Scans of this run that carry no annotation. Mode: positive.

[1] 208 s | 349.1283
- intense (above 20% of base peak): 74.097; 143.086; 145.065; 145.102; 147.081; 157.102; 159.080; 169.102; 173.096; 183.081; 185.096; 187.112; 189.092; 197.096; 199.112; 201.091; 215.106; 229.122; 239.107; 241.123; 243.103; 257.118; 271.100; 285.115; 289.114; 303.126; 331.123; 349.134
- moderate (5-20%): 131.085; 171.117; 213.091; 213.128; 229.087; 243.139; 317.111; 331.162

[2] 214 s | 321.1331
- intense (above 20% of base peak): 107.086; 109.065; 119.086; 131.085; 143.085; 145.101; 147.080; 157.101; 159.081; 159.117; 161.096; 169.101; 171.080; 171.117; 173.096; 175.075; 182.027; 185.096; 187.075; 187.111; 189.089; 201.091; 201.127; 215.069; 215.106; 217.786; 229.084; 229.122; 233.118; 257.117; 261.117; 275.091; 275.129; 289.120; 289.155; 303.128

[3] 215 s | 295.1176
- intense (above 20% of base peak): 93.070; 105.070; 119.086; 124.076; 131.086; 133.102; 135.080; 143.086; 145.100; 147.080; 149.060; 149.096; 157.102; 159.080; 159.117; 161.060; 161.096; 171.080; 173.097; 175.075; 175.112; 177.091; 185.096; 187.111; 189.054; 189.091; 203.070; 203.106; 207.102; 217.085; 217.979; 231.100; 235.097; 249.110; 277.108; 295.121

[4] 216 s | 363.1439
- intense (above 20% of base peak): 74.097; 109.065; 143.086; 145.101; 157.102; 159.080; 173.096; 175.075; 183.116; 185.096; 187.075; 197.096; 199.112; 201.091; 211.112; 213.091; 215.107; 219.115; 225.091; 229.086; 229.122; 239.106; 243.102; 253.122; 257.082; 257.115; 271.098; 271.133; 285.114; 299.128; 301.199; 303.128; 317.141; 327.123; 331.127; 345.137

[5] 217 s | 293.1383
- intense (above 20% of base peak): 105.070; 119.086; 121.065; 131.086; 133.101; 145.101; 147.080; 157.102; 159.080; 159.117; 161.096; 163.076; 173.096; 175.112; 177.091; 187.075; 187.112; 189.089; 201.091; 205.084; 215.069; 215.105; 219.099; 229.085; 229.122; 230.117; 233.078; 233.115; 247.095; 247.136; 248.128; 257.127; 261.123; 275.094; 275.128; 276.123

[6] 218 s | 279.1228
- intense (above 20% of base peak): 105.070; 107.086; 119.085; 123.080; 131.086; 133.065; 133.101; 135.081; 143.086; 145.065; 145.101; 147.081; 149.096; 159.081; 159.116; 161.096; 163.075; 173.060; 173.096; 175.075; 177.054; 177.090; 187.075; 187.112; 191.070; 191.106; 201.090; 205.084; 205.121; 215.106; 219.076; 219.102; 233.081; 233.115; 234.112; 261.113

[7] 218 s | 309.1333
- intense (above 20% of base peak): 83.050; 105.070; 107.086; 109.065; 119.086; 131.086; 133.065; 133.101; 135.080; 143.085; 145.101; 147.080; 149.060; 157.101; 159.081; 161.060; 161.096; 173.096; 175.075; 175.112; 185.096; 189.055; 189.091; 199.112; 201.091; 203.069; 203.105; 217.085; 217.121; 231.064; 231.100; 245.117; 249.116; 263.127; 277.117; 291.127

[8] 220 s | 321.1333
- intense (above 20% of base peak): 109.065; 119.086; 131.086; 143.086; 145.101; 147.081; 157.101; 159.081; 159.117; 161.097; 164.070; 171.080; 171.117; 173.096; 175.112; 177.091; 182.027; 187.075; 187.111; 189.091; 201.091; 201.127; 203.106; 215.070; 215.106; 229.084; 229.123; 233.115; 257.118; 261.116; 275.129; 289.116; 289.154; 303.126; 304.119; 321.138

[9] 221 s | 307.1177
- intense (above 20% of base peak): 105.070; 107.086; 119.086; 131.086; 135.080; 143.086; 145.102; 147.081; 157.101; 159.081; 159.117; 161.096; 163.075; 169.102; 171.117; 173.060; 173.096; 175.075; 175.112; 177.090; 187.075; 187.112; 189.091; 201.091; 201.127; 215.105; 219.099; 229.083; 233.114; 243.100; 243.138; 247.099; 261.114; 289.111; 289.149; 307.121

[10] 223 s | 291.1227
- intense (above 20% of base peak): 105.070; 119.085; 122.060; 129.070; 131.086; 133.065; 143.086; 145.101; 147.080; 157.101; 159.081; 159.117; 161.060; 161.096; 171.080; 171.117; 173.096; 175.075; 175.112; 185.060; 185.096; 189.090; 199.112; 203.071; 203.105; 213.090; 217.086; 217.120; 217.747; 227.106; 231.099; 245.082; 245.118; 246.110; 273.116; 274.108

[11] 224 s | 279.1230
- intense (above 20% of base peak): 105.070; 107.086; 119.086; 121.065; 131.085; 133.101; 135.080; 143.086; 145.065; 145.102; 147.080; 159.080; 159.117; 161.096; 163.075; 173.059; 173.096; 175.075; 175.112; 177.090; 187.075; 187.112; 189.091; 191.068; 191.106; 201.090; 205.084; 205.121; 215.107; 219.064; 219.099; 233.083; 233.116; 243.102; 261.115; 279.126

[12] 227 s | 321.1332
- intense (above 20% of base peak): 93.070; 95.050; 119.086; 131.086; 133.101; 143.085; 145.064; 145.101; 151.063; 157.101; 159.081; 159.117; 161.096; 169.100; 171.117; 173.096; 175.112; 185.096; 187.074; 187.112; 189.090; 201.090; 201.128; 203.107; 211.112; 215.069; 215.106; 229.088; 229.121; 233.116; 243.103; 257.118; 261.120; 275.130; 289.118; 303.127

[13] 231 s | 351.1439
- intense (above 20% of base peak): 143.086; 145.102; 147.080; 157.102; 159.080; 159.117; 161.096; 166.087; 171.081; 171.116; 173.096; 175.075; 185.096; 187.112; 189.091; 199.112; 201.091; 203.070; 203.106; 213.090; 213.126; 215.106; 217.085; 227.107; 231.100; 241.122; 245.117; 259.099; 259.130; 273.115; 277.116; 287.129; 291.128; 305.141; 319.129; 333.137

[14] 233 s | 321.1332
- intense (above 20% of base peak): 93.071; 109.065; 119.086; 123.081; 131.086; 133.102; 143.086; 145.101; 147.081; 157.101; 159.080; 159.117; 161.096; 163.075; 171.080; 171.117; 173.097; 175.075; 185.097; 187.076; 187.112; 189.091; 201.090; 201.127; 211.112; 215.070; 215.106; 229.084; 229.121; 243.066; 243.103; 257.118; 261.116; 275.131; 289.117; 303.127

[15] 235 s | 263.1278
- intense (above 20% of base peak): 91.055; 105.070; 119.086; 124.076; 125.084; 131.085; 133.101; 135.081; 143.086; 145.064; 145.101; 147.080; 147.117; 157.101; 159.080; 159.117; 161.059; 161.096; 171.080; 171.117; 173.096; 175.075; 175.112; 185.096; 189.054; 189.090; 189.127; 199.075; 199.111; 203.069; 203.105; 217.085; 217.122; 245.045; 245.082; 245.120

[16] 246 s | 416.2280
- intense (above 20% of base peak): 74.097
- moderate (5-20%): 57.071

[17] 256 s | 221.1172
- intense (above 20% of base peak): 91.054; 93.070; 105.070; 107.086; 119.086; 121.102; 123.081; 133.065; 133.101; 147.081; 147.117; 151.075; 157.102; 161.060; 161.096; 175.075; 175.112; 179.107; 193.085; 193.121; 203.069; 203.106; 221.115
- moderate (5-20%): 69.034; 109.065; 121.065; 131.085; 137.060; 143.086; 147.044; 149.096; 161.133; 163.075; 177.091; 179.070; 204.065

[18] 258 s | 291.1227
- intense (above 20% of base peak): 105.070; 109.065; 119.086; 130.050; 131.086; 140.016; 143.086; 145.102; 147.081; 147.117; 157.101; 159.080; 159.117; 161.060; 161.096; 171.080; 171.117; 173.096; 175.075; 175.112; 185.097; 185.133; 189.091; 199.076; 199.111; 203.070; 203.107; 213.090; 217.085; 217.122; 227.106; 231.065; 231.100; 243.043; 245.118; 273.114

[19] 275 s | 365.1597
- intense (above 20% of base peak): 83.050; 105.070; 119.086; 135.080; 143.085; 145.101; 157.102; 159.080; 159.117; 171.117; 173.096; 185.096; 187.075; 187.112; 189.091; 199.111; 201.092; 203.107; 213.092; 213.127; 215.107; 217.085; 227.106; 231.100; 241.085; 241.122; 245.117; 255.107; 259.098; 259.133; 269.116; 273.113; 273.148; 287.129; 301.144; 319.155

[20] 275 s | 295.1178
- intense (above 20% of base peak): 105.071; 107.086; 109.065; 119.086; 121.065; 121.101; 133.101; 135.081; 143.086; 145.101; 147.080; 149.096; 157.101; 159.081; 159.117; 161.060; 161.096; 173.096; 175.075; 175.112; 177.091; 179.106; 189.091; 189.128; 193.085; 203.070; 203.106; 207.102; 217.086; 231.101; 231.138; 235.094; 249.112; 277.108; 277.144; 295.116

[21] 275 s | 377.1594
- intense (above 20% of base peak): 74.097; 109.065; 135.080; 143.086; 145.101; 159.080; 173.096; 183.117; 185.096; 197.096; 199.111; 201.091; 211.111; 213.091; 213.127; 215.107; 225.091; 225.127; 227.106; 229.122; 239.143; 243.138; 253.086; 253.122; 257.117; 267.137; 271.096; 271.133; 285.113; 285.148; 295.133; 299.129; 313.143; 331.119; 331.155; 359.152

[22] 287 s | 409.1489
- intense (above 20% of base peak): 74.097; 201.091; 211.111; 285.112; 345.131; 409.144
- moderate (5-20%): 69.034; 83.049; 95.049; 147.080; 157.101; 161.096; 163.075; 173.096; 175.076; 185.096; 203.070; 203.106; 213.091; 215.106; 225.091; 227.107; 229.086; 229.122; 239.107; 243.101; 253.122; 257.117; 271.132; 285.148; 299.127; 303.123; 313.143; 331.118; 363.143; 391.138

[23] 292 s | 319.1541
- intense (above 20% of base peak): 105.070; 107.086; 119.086; 143.086; 145.101; 147.081; 157.101; 159.117; 161.096; 171.080; 171.117; 173.096; 185.096; 185.133; 187.112; 189.090; 199.076; 199.112; 203.107; 213.090; 213.127; 217.086; 217.122; 227.106; 227.142; 231.102; 241.121; 245.116; 255.138; 259.099; 259.134; 273.113; 273.149; 301.110; 301.146; 319.157

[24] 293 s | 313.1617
- intense (above 20% of base peak): 313.162
- moderate (5-20%): 83.050; 107.086; 109.065; 119.086; 121.065; 131.086; 133.101; 135.081; 137.060; 143.086; 145.101; 147.080; 149.096; 151.075; 159.081; 161.060; 161.096; 169.102; 173.097; 175.075; 175.113; 177.091; 179.070; 179.107; 183.117; 189.091; 193.086; 203.071; 207.099; 211.112; 217.086; 221.080; 225.128; 235.094; 267.136

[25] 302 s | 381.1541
- intense (above 20% of base peak): 74.097; 109.065; 157.101; 173.096; 215.107; 243.102; 257.118; 285.114; 303.127; 349.136; 381.153
- moderate (5-20%): 83.050; 95.050; 135.080; 143.086; 145.101; 159.080; 161.096; 169.101; 171.117; 187.111; 189.091; 199.111; 201.091; 211.112; 213.127; 218.068; 229.121; 243.138; 271.133; 275.128; 289.108; 299.128; 317.144; 335.148; 363.142

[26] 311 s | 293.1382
- intense (above 20% of base peak): 105.070; 109.065; 119.086; 123.080; 131.086; 143.085; 145.065; 145.101; 147.080; 157.102; 159.080; 159.117; 161.096; 163.075; 173.060; 173.096; 173.133; 175.076; 177.091; 187.075; 187.112; 191.069; 191.106; 201.091; 201.126; 205.086; 205.122; 215.070; 215.106; 219.100; 229.122; 233.078; 233.115; 247.133; 261.112; 275.135

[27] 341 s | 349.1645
- intense (above 20% of base peak): 107.086; 109.065; 119.086; 123.081; 145.101; 147.081; 157.101; 159.080; 159.117; 161.096; 169.101; 171.117; 173.096; 183.117; 185.097; 187.112; 197.096; 197.132; 199.112; 201.091; 201.126; 211.112; 215.105; 225.127; 229.122; 243.101; 243.137; 257.118; 257.154; 271.098; 271.134; 275.134; 285.149; 289.142; 303.161; 331.156

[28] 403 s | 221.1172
- intense (above 20% of base peak): 105.070; 119.086; 133.065; 133.101; 139.039; 147.081; 147.117; 151.075; 161.060; 161.096; 161.132; 175.112; 175.148; 179.107; 189.091; 193.121; 203.107; 221.115
- moderate (5-20%): 69.034; 93.070; 95.086; 107.086; 109.065; 121.101; 123.081; 137.060; 143.086; 147.044; 151.112; 157.101; 163.075; 163.111; 165.090; 175.075; 179.071; 203.142

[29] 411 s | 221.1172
- intense (above 20% of base peak): 93.070; 105.070; 107.086; 119.086; 133.065; 133.101; 137.060; 147.080; 147.117; 161.060; 161.096; 161.132; 175.112; 179.106; 189.091; 203.107; 217.744; 221.115
- moderate (5-20%): 83.050; 91.055; 95.086; 109.065; 121.101; 123.081; 135.081; 137.096; 143.085; 151.076; 157.102; 175.076; 175.148; 179.070; 193.086; 193.123; 203.070; 203.143

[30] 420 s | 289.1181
- intense (above 20% of base peak): 119.086; 143.086; 145.101; 152.071; 157.101; 159.081; 159.117; 169.101; 171.117; 173.096; 183.118; 185.133; 187.111; 197.133; 201.090; 201.128; 211.112; 215.105; 229.083; 229.122; 229.159; 243.112; 243.138; 271.107; 271.167; 289.116
- moderate (5-20%): 93.070; 105.070; 107.086; 131.086; 155.085; 161.096; 197.096; 215.144; 225.127; 243.173

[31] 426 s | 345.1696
- intense (above 20% of base peak): 83.049; 93.070; 95.086; 105.070; 107.086; 109.065; 119.086; 133.101; 143.085; 145.101; 149.096; 157.101; 161.096; 169.101; 171.117; 175.075; 183.117; 187.112; 195.117; 197.096; 197.132; 211.112; 211.148; 215.107; 225.129; 239.107; 239.143; 253.121; 257.118; 267.137; 281.153; 285.113; 285.148; 299.164; 327.158; 345.168

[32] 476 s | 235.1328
- intense (above 20% of base peak): 95.086; 105.070; 107.086; 119.086; 121.101; 133.101; 147.080; 147.117; 157.101; 161.096; 161.132; 175.076; 175.112; 175.149; 179.107; 189.127; 203.106; 217.159; 217.940; 235.132
- moderate (5-20%): 57.071; 69.071; 81.070; 83.050; 91.055; 93.070; 123.081; 133.065; 135.081; 151.075; 161.060; 189.091; 189.164; 193.123; 207.101; 217.122

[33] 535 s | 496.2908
- intense (above 20% of base peak): 74.097; 273.051
- moderate (5-20%): 57.071; 288.076
- faint (below 5%): 91.055; 221.152

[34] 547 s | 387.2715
- intense (above 20% of base peak): 387.270
- moderate (5-20%): 74.097; 81.070; 95.086; 107.086; 145.101; 327.157
- faint (below 5%): 69.071; 83.050; 93.070; 105.070; 109.065; 109.101; 119.086; 121.065; 121.101; 133.101; 135.081; 135.117; 157.101; 159.080; 163.075; 171.080; 173.096; 195.118; 197.097; 197.132; 209.132; 219.872; 223.147; 239.143; 253.122; 267.136; 281.153; 303.321; 313.142

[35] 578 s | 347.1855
- intense (above 20% of base peak): 107.086; 109.102; 119.086; 157.102; 347.183
- moderate (5-20%): 57.071; 81.071; 91.055; 93.070; 95.086; 109.065; 121.102; 123.117; 133.101; 135.080; 143.086; 145.102; 147.117; 159.117; 161.096; 169.101; 171.117; 173.133; 185.096; 185.132; 199.112; 209.133; 213.128; 219.280; 227.144; 241.122; 241.160; 255.138; 269.153; 287.165; 315.159

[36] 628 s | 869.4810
- intense (above 20% of base peak): 869.480
- moderate (5-20%): 111.042; 127.037; 155.068; 171.063; 199.094; 243.120; 331.172; 419.225
- faint (below 5%): 83.011; 112.050; 139.073; 141.052; 142.060; 156.075; 169.083; 183.099; 185.079; 186.086; 188.066; 200.103; 213.110; 215.089; 227.126; 229.105; 257.137; 259.115; 271.151; 287.146; 303.140; 315.178; 347.168; 375.199; 391.194; 435.220; 463.253

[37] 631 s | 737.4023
- intense (above 20% of base peak): 737.402
- moderate (5-20%): 83.011; 111.042; 127.037; 155.068; 171.063; 199.094; 215.089; 287.147
- faint (below 5%): 68.024; 74.097; 81.931; 81.937; 95.047; 98.034; 112.049; 125.057; 139.073; 141.052; 142.060; 156.076; 183.099; 185.079; 186.087; 188.066; 201.074; 218.075; 227.125; 243.121; 259.114; 271.151; 303.141; 331.173; 413.190

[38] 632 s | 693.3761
- intense (above 20% of base peak): 693.376
- moderate (5-20%): 83.011; 111.042; 127.037; 155.068; 171.063; 243.120
- faint (below 5%): 56.921; 68.024; 74.097; 77.040; 98.034; 112.050; 113.058; 124.034; 139.073; 141.052; 142.060; 172.070; 181.032; 188.066; 199.095; 200.102; 215.090; 227.126; 259.116; 287.147; 303.326; 413.186; 428.210; 494.240; 497.251; 589.321

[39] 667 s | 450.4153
- intense (above 20% of base peak): 74.097
- moderate (5-20%): 57.071; 216.933; 216.959

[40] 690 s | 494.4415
- intense (above 20% of base peak): 74.097
- moderate (5-20%): 57.071; 217.796
- faint (below 5%): 303.317; 336.807

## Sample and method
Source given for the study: environmental samples
Mass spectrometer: Q Exactive HF
Preparation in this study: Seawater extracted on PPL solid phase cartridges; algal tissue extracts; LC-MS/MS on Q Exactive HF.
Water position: Benthos
Setting: kelp forest site 2
Material: seawater dissolved organic matter
Extract: PPL solid phase extraction
Data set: Non-targeted Metabolomics from Kelp Forest Dissolved Organic Matter
Keywords: Dissolved Organic Matter, DOM, Metabolomics, Kelp, Algae
